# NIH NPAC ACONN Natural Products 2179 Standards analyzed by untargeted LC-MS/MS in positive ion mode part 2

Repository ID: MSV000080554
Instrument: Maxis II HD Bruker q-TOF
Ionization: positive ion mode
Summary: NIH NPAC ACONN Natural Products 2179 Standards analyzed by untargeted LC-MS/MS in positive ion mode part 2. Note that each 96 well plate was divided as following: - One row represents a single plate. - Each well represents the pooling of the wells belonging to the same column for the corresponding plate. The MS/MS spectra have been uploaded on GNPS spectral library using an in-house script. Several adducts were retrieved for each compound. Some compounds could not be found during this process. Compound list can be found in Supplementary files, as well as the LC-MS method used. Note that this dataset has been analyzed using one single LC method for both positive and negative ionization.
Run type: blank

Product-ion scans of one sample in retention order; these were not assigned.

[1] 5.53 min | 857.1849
> 30 %:
857.189
≤ 10 %:
93.051,181.091,299.058,300.029,372.118,374.104,375.091,419.054,453.001,731.555,814.582,826.607,839.084

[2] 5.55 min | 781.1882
> 30 %:
781.188
≤ 10 %:
110.066,118.086,167.054,223.065,225.054,285.015,300.072,301.059,302.057,357.078,361.021,373.094,432.087

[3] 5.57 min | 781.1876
> 30 %:
781.190
≤ 10 %:
91.061,93.061,223.069,225.041,270.981,299.061,300.061,301.059,356.063,357.068,359.075,375.093,473.292

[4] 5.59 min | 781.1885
> 30 %:
781.190
≤ 10 %:
92.056,118.089,215.100,224.063,225.026,287.000,299.062,301.059,302.051,357.071,373.095,447.122,779.575

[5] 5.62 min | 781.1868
> 30 %:
781.193
≤ 10 %:
91.055,92.062,225.046,225.065,287.007,299.061,301.061,356.079,357.070,359.066,361.026,374.105,431.082

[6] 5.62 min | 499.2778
> 30 %:
171.016,499.279
10–30 %:
153.004,155.019,189.028
≤ 10 %:
81.071,121.016,172.013,173.011,223.119,239.115,391.306,475.408,476.400

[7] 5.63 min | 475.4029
> 30 %:
171.015
10–30 %:
137.010,153.004,155.020,475.402
≤ 10 %:
121.015,172.017,223.116,391.310

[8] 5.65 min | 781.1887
> 30 %:
781.192
≤ 10 %:
91.055,299.059,300.063,301.060,302.058,356.073,357.065,358.062,359.038,360.022,361.032,372.098,373.101

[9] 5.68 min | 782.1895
> 30 %:
782.190
≤ 10 %:
115.078,184.889,205.091,287.015,297.076,299.086,300.058,301.060,357.062,361.028,372.110,438.294,448.132

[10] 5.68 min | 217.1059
> 30 %:
217.107
10–30 %:
90.978,93.956,95.944
≤ 10 %:
74.932,94.901,134.997,153.919,171.947,176.070

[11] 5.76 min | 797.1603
> 30 %:
797.163
≤ 10 %:
91.057,275.064,479.863,489.072,504.320,533.273,587.554,592.224,659.028,711.602,749.005,774.606,780.727

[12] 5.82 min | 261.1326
> 30 %:
261.130
10–30 %:
133.972,170.999,210.886,228.894
≤ 10 %:
92.950,116.974,123.044,133.065,133.123,150.986,176.007,179.107,246.910

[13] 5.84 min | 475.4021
> 30 %:
155.019,171.015,475.399
10–30 %:
153.005,172.017,223.119,391.307
≤ 10 %:
121.013,137.008,157.001,175.005,239.115,251.045

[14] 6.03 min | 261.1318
> 30 %:
261.131
≤ 10 %:
92.946,107.967,133.068,152.990,156.042,164.107,170.960,170.993,172.957,189.007,194.009,235.920,256.885

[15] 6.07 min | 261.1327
> 30 %:
261.132
≤ 10 %:
92.948,105.028,116.974,147.080,151.985,155.055,170.995,189.009,212.022,216.153,220.874,228.898,256.893

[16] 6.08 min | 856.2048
> 30 %:
856.210
≤ 10 %:
91.057,225.044,287.016,289.007,299.071,301.058,357.080,358.069,359.068,360.032,361.025,373.101,375.102

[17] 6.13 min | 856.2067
> 30 %:
856.210
≤ 10 %:
91.057,167.056,225.045,227.042,285.009,287.008,299.064,300.061,301.060,357.068,358.070,359.069,373.101

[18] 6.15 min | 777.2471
> 30 %:
777.250
≤ 10 %:
91.057,223.066,224.064,225.043,285.007,286.010,299.065,301.055,357.063,358.071,371.110,429.097,699.474

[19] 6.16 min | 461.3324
> 30 %:
211.028,225.043,227.023,461.332
10–30 %:
212.030,226.044,228.024,245.033
≤ 10 %:
193.020,209.012,213.021,229.027,247.015

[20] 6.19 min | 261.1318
> 30 %:
261.132
10–30 %:
107.051,170.999
≤ 10 %:
105.031,147.085,148.084,161.099,173.093,189.005,194.012,212.019,233.890,238.878,251.908

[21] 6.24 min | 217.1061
> 30 %:
217.106
10–30 %:
80.948,94.895,97.015,138.033
≤ 10 %:
94.055,110.912,128.925,148.119,153.932,169.930,171.948,202.928

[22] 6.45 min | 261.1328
> 30 %:
261.133
10–30 %:
170.995
≤ 10 %:
91.058,116.973,137.059,170.970,189.007,194.014,206.117,212.022,220.869,233.898,238.880,251.909

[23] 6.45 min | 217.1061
> 30 %:
217.105
10–30 %:
70.064,79.034,82.947,94.900,108.906,135.929,138.020,145.099,149.052
≤ 10 %:
118.964,158.098,176.125,207.958

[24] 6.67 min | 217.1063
> 30 %:
217.106
10–30 %:
90.974,112.903,118.942,119.070,126.967,132.087,143.078,148.978,166.037,171.950
≤ 10 %:
102.955,134.099,180.983

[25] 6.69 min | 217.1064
> 30 %:
217.106
10–30 %:
80.948,94.905,138.034,153.935
≤ 10 %:
90.978,94.882,112.912,186.897,187.126,188.108

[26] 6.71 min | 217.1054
> 30 %:
217.106
10–30 %:
80.950,118.967
≤ 10 %:
104.987,135.930

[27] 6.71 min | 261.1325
> 30 %:
261.131
10–30 %:
228.895
≤ 10 %:
107.043,132.053,170.997,175.113,188.854,194.016,210.883,212.033,233.900,243.013,246.907,256.891

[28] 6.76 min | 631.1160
> 30 %:
631.117
≤ 10 %:
90.976,107.964,115.967,158.965,162.998,226.954,261.057,279.080,292.961,505.232,545.234,584.382,585.463

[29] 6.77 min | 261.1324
> 30 %:
261.130
10–30 %:
170.996
≤ 10 %:
74.937,95.049,116.973,128.059,129.075,145.064,172.988,175.127,194.008,235.916,246.907,256.890

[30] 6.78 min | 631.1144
> 30 %:
631.116
≤ 10 %:
90.976,119.998,123.940,156.981,158.962,219.063,226.956,318.229,372.735,382.947,387.301,492.998,586.422
